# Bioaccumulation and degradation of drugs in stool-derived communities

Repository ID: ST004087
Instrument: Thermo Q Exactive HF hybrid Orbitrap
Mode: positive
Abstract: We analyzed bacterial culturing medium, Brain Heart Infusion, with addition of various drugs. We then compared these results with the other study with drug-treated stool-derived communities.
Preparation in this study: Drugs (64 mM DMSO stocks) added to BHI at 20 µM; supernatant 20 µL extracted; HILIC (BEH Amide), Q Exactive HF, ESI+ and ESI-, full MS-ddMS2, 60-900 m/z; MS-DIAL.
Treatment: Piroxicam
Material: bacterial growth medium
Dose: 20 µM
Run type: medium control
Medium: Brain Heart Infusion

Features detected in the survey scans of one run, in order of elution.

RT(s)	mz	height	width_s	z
148	449.239	1.3e6	2	-
148	373.245	1.3e6	4	-
148	367.150	1.3e6	2	-
148	103.087	1.1e6	2	-
148	470.298	1.1e6	4	1
148	102.128	1.0e6	5	-
148	698.408	1.0e6	3	1
148	158.081	8.5e5	3	-
148	365.192	7.6e5	3	-
148	415.255	6.6e5	4	-
148	147.090	6.0e5	2	-
148	254.114	5.1e5	2	-
148	294.155	4.9e5	2	-
148	226.082	4.5e5	2	-
148	723.440	4.4e5	2	-
148	385.208	4.4e5	2	-
148	312.192	4.1e5	2	-
148	397.245	4.0e5	2	-
148	125.071	3.8e5	6	-
148	226.119	3.7e5	2	-
148	403.255	3.6e5	2	-
149	780.391	3.7e6	2	1
149	659.340	3.5e6	3	1
149	130.086	3.0e6	2	-
149	181.097	2.7e6	2	1
149	245.161	2.0e6	2	-
149	245.125	1.6e6	2	-
149	245.150	1.5e6	2	-
149	262.119	1.3e6	2	-
149	354.200	1.1e6	2	-
149	141.066	1.0e6	2	-
149	310.174	9.0e5	2	-
149	218.102	8.4e5	2	-
149	568.274	7.8e5	2	-
149	400.185	7.7e5	2	-
149	156.077	7.2e5	2	-
149	620.273	6.9e5	2	-
149	74.931	6.5e5	2	-
149	446.261	5.2e5	2	-
149	540.309	4.3e5	2	-
149	484.241	4.0e5	2	-
149	123.056	3.5e5	4	-
149	316.150	3.2e5	3	-
149	686.399	3.1e6	3	1
149	681.323	2.1e6	3	1
149	696.367	2.0e6	1	-
149	551.300	2.0e6	3	2
149	328.139	1.4e6	3	1
149	122.064	9.9e5	2	-
149	183.113	8.6e5	2	-
149	224.176	6.7e5	2	-
149	105.037	5.1e5	2	-
149	588.304	4.5e5	2	-
150	225.121	3.4e6	2	1
150	243.134	1.9e6	3	1
150	708.381	1.7e6	2	-
150	222.121	1.1e6	2	-
150	181.058	9.9e5	1	-
150	89.071	9.9e5	2	-
150	573.784	9.8e5	2	-
150	562.291	9.7e5	2	-
150	134.113	8.2e5	2	-
150	194.022	4.1e5	2	-
150	247.103	1.5e6	4	-
150	124.087	1.4e6	7	-
150	525.267	1.4e6	3	-
150	730.363	1.3e6	2	-
150	607.276	1.2e6	2	2
150	315.090	1.0e6	4	-
150	350.122	7.7e5	4	-
150	259.103	7.0e5	3	-
150	165.014	5.7e5	2	-
150	798.350	4.0e5	2	-
150	455.226	3.6e5	2	-
150	634.876	1.5e6	3	-
150	702.865	1.3e6	3	-
150	547.249	1.2e6	3	1
150	641.269	9.5e5	2	2
150	201.087	9.2e5	2	-
150	136.076	9.2e5	4	-
150	245.090	8.8e5	2	-
150	838.838	7.2e5	2	-
150	267.072	6.5e5	2	-
150	383.078	6.0e5	3	-
150	675.263	5.1e5	2	2
150	703.304	4.7e5	4	-
150	449.013	4.5e5	2	-
150	327.091	4.3e5	2	-
150	335.059	4.2e5	2	-
150	866.338	4.1e5	2	-
150	499.905	3.4e5	3	-
150	725.286	3.2e5	2	-
150	372.103	3.2e5	2	-
151	362.020	2.8e6	2	-
151	245.051	2.6e6	2	-
151	313.038	1.7e6	2	-
151	294.033	1.7e6	2	1
151	381.026	1.3e6	2	-
151	165.055	9.0e5	3	-
151	430.008	7.8e5	2	-
151	770.851	6.9e5	3	-
151	132.003	6.3e5	3	-
151	215.127	5.7e5	3	-
151	569.231	5.6e5	2	-
151	497.995	3.8e5	2	-
151	236.112	3.7e5	2	-
151	123.044	3.2e5	2	-
151	709.758	3.1e5	2	-
151	434.000	4.0e6	2	1
151	501.988	2.6e6	2	1
151	566.889	2.4e6	3	1
151	569.975	1.5e6	2	-
151	637.962	1.0e6	2	-
151	705.950	7.2e5	2	-
151	301.111	7.1e5	2	-
151	505.074	6.9e5	2	-
151	573.061	5.3e5	2	-
151	641.048	3.8e5	2	-
151	773.937	3.8e5	2	-
151	577.227	3.2e5	4	-
152	498.902	3.9e6	3	-
152	126.137	3.4e6	3	-
152	236.072	1.2e6	5	-
152	437.086	6.4e5	2	-
152	105.043	5.7e5	3	-
152	369.099	4.7e5	2	-
152	218.152	4.5e5	4	-
152	203.077	4.0e5	2	-
152	413.089	3.8e5	3	-
152	523.212	3.7e5	2	-
152	146.118	4.4e6	4	1
152	70.066	3.7e6	2	-
152	117.074	3.5e6	1	-
152	185.115	2.2e6	4	1
152	176.066	1.2e6	4	-
152	399.236	1.1e6	2	-
152	170.100	9.4e5	2	-
152	80.131	7.7e5	3	-
152	206.040	6.7e5	2	-
152	555.245	5.8e5	6	-
152	519.187	5.4e5	4	-
152	331.086	4.8e5	3	-
152	304.060	3.9e5	4	-
152	657.135	3.2e5	2	-
152	148.035	3.2e6	2	-
152	301.075	2.9e6	2	-
152	377.976	2.7e6	2	-
152	296.010	2.2e6	2	-
152	445.964	1.8e6	2	-
152	216.022	1.6e6	2	-
152	369.063	1.6e6	2	-
152	180.074	1.3e6	3	-
152	279.134	1.3e6	4	-
152	277.114	1.3e6	3	-
152	521.160	1.2e6	2	-
152	513.952	1.0e6	2	-
152	376.187	1.0e6	4	-
152	345.101	8.2e5	2	-
152	313.075	8.0e5	2	-
152	402.235	7.2e5	6	-
152	431.985	7.2e5	2	-
152	363.997	7.0e5	2	-
152	330.140	6.7e5	3	-
152	275.062	6.5e5	3	-
152	437.050	6.5e5	2	-
152	263.098	6.3e5	3	-
152	394.159	6.3e5	3	-
152	340.185	6.0e5	3	-
152	589.147	5.7e5	2	-
152	338.119	5.4e5	2	-
152	381.062	5.3e5	2	-
152	284.010	5.0e5	2	-
152	304.125	5.0e5	2	-
152	274.028	4.9e5	2	-
152	541.168	4.7e5	2	-
152	528.303	4.7e5	3	-
152	402.124	4.3e5	2	-
152	513.233	4.3e5	2	-
152	373.159	4.3e5	4	-
152	80.050	4.1e5	5	-
152	343.049	4.1e5	2	-
152	517.038	3.7e5	2	-
152	424.217	3.6e5	3	-
152	169.986	3.5e5	2	-
152	265.060	3.5e5	2	-
152	505.037	3.2e5	2	-
153	228.022	2.9e6	2	-
153	499.178	2.0e6	2	1
153	433.242	1.9e6	5	1
153	497.205	1.5e6	3	1
153	316.187	9.0e5	7	-
153	296.158	8.7e5	4	-
153	491.251	8.5e5	3	-
153	243.078	7.1e5	3	-
153	581.939	5.3e5	2	-
153	338.170	5.2e5	4	-
153	215.040	5.1e5	2	-
153	475.223	2.3e6	4	1
153	311.059	1.6e6	2	-
153	255.132	1.5e6	4	-
153	274.176	1.1e6	4	-
153	209.092	9.8e5	4	-
153	318.203	9.0e5	3	-
153	523.201	8.2e5	2	-
153	379.047	7.8e5	2	-
153	382.195	6.9e5	3	-
153	173.092	6.7e5	4	-
153	536.270	6.7e5	3	-
153	318.149	6.0e5	2	-
153	398.128	6.0e5	2	-
153	299.059	5.9e5	2	-
153	143.118	5.0e5	4	-
153	467.175	4.5e5	4	-
153	197.053	4.5e5	3	-
153	384.113	4.2e5	5	-
153	290.109	3.6e5	3	-
154	69.034	3.0e6	4	-
154	184.095	2.6e6	3	-
154	227.103	2.3e6	3	1
154	221.096	1.9e6	4	-
154	101.060	1.7e6	3	-
154	167.082	1.6e6	4	-
154	530.234	1.6e6	3	1
154	626.280	1.4e6	3	1
154	360.213	1.2e6	3	-
154	225.035	1.1e6	3	-
154	249.085	1.0e6	3	-
154	272.161	1.0e6	4	-
154	514.288	8.8e5	3	-
154	380.143	8.3e5	3	-
154	393.026	7.6e5	2	-
154	271.040	7.4e5	3	-
154	126.022	7.4e5	2	-
154	372.177	7.0e5	3	-
154	289.077	7.0e5	2	-
154	326.169	6.9e5	6	-
154	153.066	6.5e5	4	-
154	593.255	5.9e5	4	-
154	429.198	4.6e5	2	-
154	648.264	3.9e5	3	-
154	597.290	3.5e5	2	-
154	354.077	3.0e6	2	-
154	205.068	2.7e6	2	-
154	325.039	2.5e6	2	-
154	247.080	2.3e6	4	1
154	303.057	1.9e6	2	-
154	571.273	1.2e6	2	-
154	358.161	1.2e6	4	-
154	501.220	1.1e6	3	-
154	138.053	1.0e6	2	-
154	231.098	9.1e5	3	-
154	445.193	8.4e5	4	-
154	418.146	6.1e5	3	-
154	328.151	5.0e5	3	-
154	552.216	4.4e5	2	-
154	440.128	3.8e5	2	-
154	264.108	3.7e5	3	-
154	115.721	3.5e5	2	-
154	187.113	3.4e5	3	-
154	163.110	3.3e5	3	-
154	324.059	3.2e5	2	-
154	100.076	1.8e6	5	-
154	199.108	1.8e6	3	-
154	327.117	1.4e6	2	-
154	277.090	1.2e6	2	-
154	628.330	8.4e5	2	-
154	431.189	8.4e5	2	-
154	405.213	8.1e5	2	-
154	186.088	7.2e5	4	-
154	68.050	7.0e5	2	-
154	244.080	7.0e5	1	-
154	518.246	6.2e5	3	-
154	105.068	5.7e5	3	-
154	358.197	4.2e5	5	-
154	116.422	4.2e5	2	-
154	348.159	3.8e5	5	-
154	383.229	3.7e5	3	-
154	344.146	3.6e5	2	-
155	79.022	4.6e6	6	-
155	604.298	4.2e6	4	1
155	225.098	4.1e6	2	1
155	312.153	2.9e6	2	-
155	316.137	2.5e6	4	-
155	229.118	2.2e6	3	-
155	282.143	2.1e6	4	-
155	371.229	1.7e6	3	-
155	365.180	1.3e6	3	-
155	379.195	1.1e6	1	-
155	381.212	8.4e5	2	-
155	326.182	8.4e5	3	-
155	553.335	8.2e5	3	-
155	275.101	8.1e5	2	-
155	339.165	6.8e5	5	-
155	650.312	6.4e5	2	-
155	575.317	5.2e5	2	-
155	102.092	4.0e5	5	-
155	212.092	3.6e5	4	-
155	258.109	3.6e5	3	-
155	373.281	4.4e6	2	1
155	706.375	4.4e6	2	1
155	252.109	4.1e6	4	-
155	356.145	3.7e6	2	1
155	295.129	2.5e6	2	-
155	329.182	2.2e6	5	1
155	74.097	1.8e6	5	-
155	130.050	1.7e6	6	-
155	354.165	1.7e6	2	-
155	148.097	1.6e6	4	-
155	325.148	1.6e6	2	-
155	359.229	1.5e6	2	-
155	557.818	1.4e6	2	2
155	330.130	1.3e6	2	-
155	607.307	1.3e6	2	-
155	128.071	1.3e6	8	-
155	378.127	1.2e6	2	-
155	276.144	1.2e6	2	-
155	236.998	1.1e6	2	-
155	342.164	1.0e6	2	-
155	368.180	8.4e5	2	-
155	510.233	8.1e5	2	-
155	463.217	8.1e5	1	-
155	174.087	8.1e5	3	-
155	477.237	7.9e5	2	-
155	281.113	7.6e5	2	-
155	132.077	7.5e5	2	-
155	369.138	6.2e5	2	-
155	280.129	5.1e5	2	-
155	244.093	4.5e5	3	-
155	367.196	4.0e5	5	-
155	305.135	3.9e5	2	-
155	139.098	3.8e5	3	-
155	395.191	3.7e5	4	-
155	468.282	3.7e5	2	-
155	419.245	3.7e5	3	-
155	647.388	3.6e5	2	-
156	253.119	4.4e6	2	1
156	488.251	4.1e6	2	1
156	346.198	3.4e6	2	1
156	251.106	2.6e6	2	-
156	690.344	2.6e6	2	1
156	343.198	2.5e6	12	1
156	281.074	2.1e6	2	-
156	330.166	1.6e6	2	-
156	310.176	1.6e6	2	-
156	213.123	1.3e6	4	-
156	291.155	1.2e6	3	-
156	561.286	1.2e6	2	-
156	472.205	1.1e6	2	-
156	334.197	9.7e5	5	-
156	430.267	9.2e5	3	-
156	479.298	8.5e5	2	-
156	198.097	8.0e5	3	-
156	542.246	7.4e5	2	-
156	470.334	7.0e5	8	-
156	417.234	6.9e5	5	-
156	365.192	6.9e5	2	-
156	324.155	6.8e5	4	-
156	452.248	6.6e5	2	-
156	677.398	6.4e5	2	-
156	347.156	5.9e5	2	-
156	401.239	5.6e5	2	-
156	160.097	5.4e5	3	-
156	296.197	5.3e5	2	-
156	329.219	5.2e5	2	-
156	229.129	4.7e5	3	-
156	180.087	4.7e5	5	-
156	380.182	4.4e5	3	-
156	224.092	4.4e5	3	-
156	230.096	4.3e5	2	-
156	422.214	4.2e5	2	-
156	557.330	4.0e5	3	-
156	208.181	3.9e5	2	-
156	472.277	3.6e5	5	-
156	173.129	3.6e5	7	-
156	322.143	3.3e5	2	-
156	456.256	3.3e5	2	-
156	134.081	4.0e6	2	-
156	207.080	3.8e6	2	-
156	351.176	2.5e6	4	-
156	345.213	2.1e6	2	-
156	728.305	1.8e6	3	1
156	102.055	1.3e6	2	-
156	395.203	1.1e6	2	-
156	373.208	1.1e6	6	-
156	776.346	1.0e6	2	1
156	111.590	9.4e5	2	-
156	293.113	8.5e5	2	-
156	429.235	7.0e5	2	-
156	333.156	6.6e5	2	-
156	447.260	6.4e5	2	-
156	377.192	5.9e5	3	-
156	148.061	5.4e5	4	-
156	227.139	4.8e5	2	-
156	459.245	4.6e5	4	-
156	378.169	4.6e5	2	-
156	316.127	4.3e5	2	-
156	361.197	3.9e5	2	-
156	277.103	3.5e5	2	-
156	353.180	3.2e5	6	-
156	294.145	4.7e6	2	1
